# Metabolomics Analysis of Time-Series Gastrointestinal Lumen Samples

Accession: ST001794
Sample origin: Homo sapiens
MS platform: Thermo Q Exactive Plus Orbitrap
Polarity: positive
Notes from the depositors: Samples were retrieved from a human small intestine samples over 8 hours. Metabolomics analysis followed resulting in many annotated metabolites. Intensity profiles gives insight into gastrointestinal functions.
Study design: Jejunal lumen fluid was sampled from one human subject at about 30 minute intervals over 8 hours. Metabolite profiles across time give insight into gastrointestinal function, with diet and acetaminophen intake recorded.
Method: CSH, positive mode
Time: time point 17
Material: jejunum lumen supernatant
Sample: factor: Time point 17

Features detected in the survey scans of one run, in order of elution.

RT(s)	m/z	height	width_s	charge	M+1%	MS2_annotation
516	131.1633	9.6e5	3	1	4
516	214.0810	1.4e6	80	-	-
516	214.1026	9.4e5	3	-	-
521	214.1004	1.1e6	33	-	-
522	131.1629	1.0e6	5	-	-
527	131.1629	9.7e5	9	-	-
529	149.0239	1.7e6	2	-	-	C8H5O3+
537	149.0239	1.8e6	7	-	-	C8H5O3+
537	141.0009	5.6e6	74	1	7
538	158.0276	1.7e7	57	-	-
542	149.0239	2.0e6	6	-	-	C8H5O3+
543	429.2418	1.3e6	238	-	-
547	149.0239	2.0e6	5	-	-	C8H5O3+
548	141.0009	5.2e6	2	-	-
548	131.1633	9.2e5	3	1	4
550	141.0009	5.5e6	27	-	-
558	149.0239	2.1e6	10	-	-	C8H5O3+
567	131.1633	1.0e6	2	-	-
569	149.0239	2.0e6	8	-	-	C8H5O3+
570	131.1634	8.9e5	2	-	-
573	131.1628	1.0e6	4	-	-
575	776.6815	3.7e6	4	1	49
575	771.7262	2.8e6	4	1	50
575	149.0239	2.2e6	8	-	-	C8H5O3+
575	792.6556	9.6e5	4	1	41
575	799.7578	8.7e5	4	1	38
577	131.1629	1.0e6	6	-	-
579	413.2678	9.4e6	291	-	-
582	141.0009	5.5e6	7	1	7
583	158.0276	1.7e7	27	-	-
585	214.1026	1.2e6	96	1	11
585	131.1629	1.0e6	15	-	-
590	141.0009	5.7e6	28	-	-
591	149.0239	2.1e6	8	-	-	C8H5O3+
596	149.0239	2.1e6	9	-	-	C8H5O3+
605	149.0239	2.2e6	5	-	-	C8H5O3+
617	149.0239	2.3e6	17	-	-	C8H5O3+
627	149.0239	2.0e6	5	-	-	C8H5O3+
629	214.1025	1.2e6	23	-	-
634	131.1629	1.1e6	8	-	-
635	139.1235	8.6e5	31	-	-	C8H15N2+
636	778.6438	1.1e6	5	1	29
636	772.6851	9.9e5	5	-	-
640	141.0010	5.8e6	38	-	-
641	214.1024	1.1e6	10	-	-
642	214.0858	2.3e6	6	-	-
642	777.6403	2.6e6	5	1	54
642	149.0240	2.4e6	13	-	-	C8H5O3+
642	772.6850	1.4e6	4	1	58
643	131.1629	1.1e6	11	-	-
649	149.0239	2.3e6	8	-	-	C8H5O3+
651	141.0010	5.6e6	3	-	-
654	158.0277	1.7e7	70	-	-
654	131.1629	1.1e6	6	-	-
655	214.1022	1.3e6	29	1	11
655	414.2712	2.4e6	291	-	-
655	149.0239	2.3e6	3	-	-	C8H5O3+
666	158.0277	1.8e7	19	-	-
669	953.9315	2.2e6	4	1	71
669	869.8369	1.2e7	4	1	62
669	874.7922	8.7e6	5	1	57
669	939.9154	3.1e6	4	1	64
669	897.8685	2.8e6	4	1	64
669	890.7661	1.5e6	6	1	53
669	139.1235	8.1e5	19	-	-	C8H15N2+
671	131.1629	1.2e6	6	-	-
677	139.1235	8.5e5	11	-	-
679	362.9277	1.1e6	280	-	-
681	131.1629	1.1e6	5	-	-
682	226.9523	2.8e6	300	-	-
687	141.0009	5.9e6	50	1	7
688	131.1629	1.2e6	5	-	-
688	149.0239	2.7e6	18	-	-	C8H5O3+
688	727.6392	1.6e6	6	1	55
688	367.3373	1.5e6	4	1	28
688	722.6838	9.2e5	4	1	57
690	214.1015	1.2e6	50	-	-
691	430.9154	1.3e6	233	-	-
692	131.1629	1.1e6	5	-	-
693	149.0239	2.5e6	3	-	-	C8H5O3+
697	429.2417	9.7e5	16	1	32
697	149.0239	2.7e6	4	-	-	C8H5O3+
703	141.0009	5.7e6	2	-	-
707	141.0009	6.1e6	5	-	-
709	214.1014	1.2e6	60	-	-
710	752.7312	5.8e6	5	1	64
710	161.1330	3.1e6	3	1	15	C12H17+
710	794.7779	1.7e6	5	1	70
710	369.3529	4.8e8	3	1	29	C27H45+
710	724.6994	2.1e8	3	1	54	CE 22:1, C49H86O2 [M+NH4]+
710	1431.3648	4.4e7	4	1	109
710	391.2857	3.6e7	52	1	26
710	729.6545	1.5e7	5	1	57
710	149.0239	7.8e6	5	1	8	C8H5O3+
710	1076.0196	6.8e6	3	1	82
710	1436.3168	5.1e6	5	1	115
710	243.2116	3.2e6	3	1	15	C18H27+
710	175.1488	2.6e6	3	1	13
710	147.1173	2.5e6	4	1	18
710	181.1713	2.3e6	3	2	13
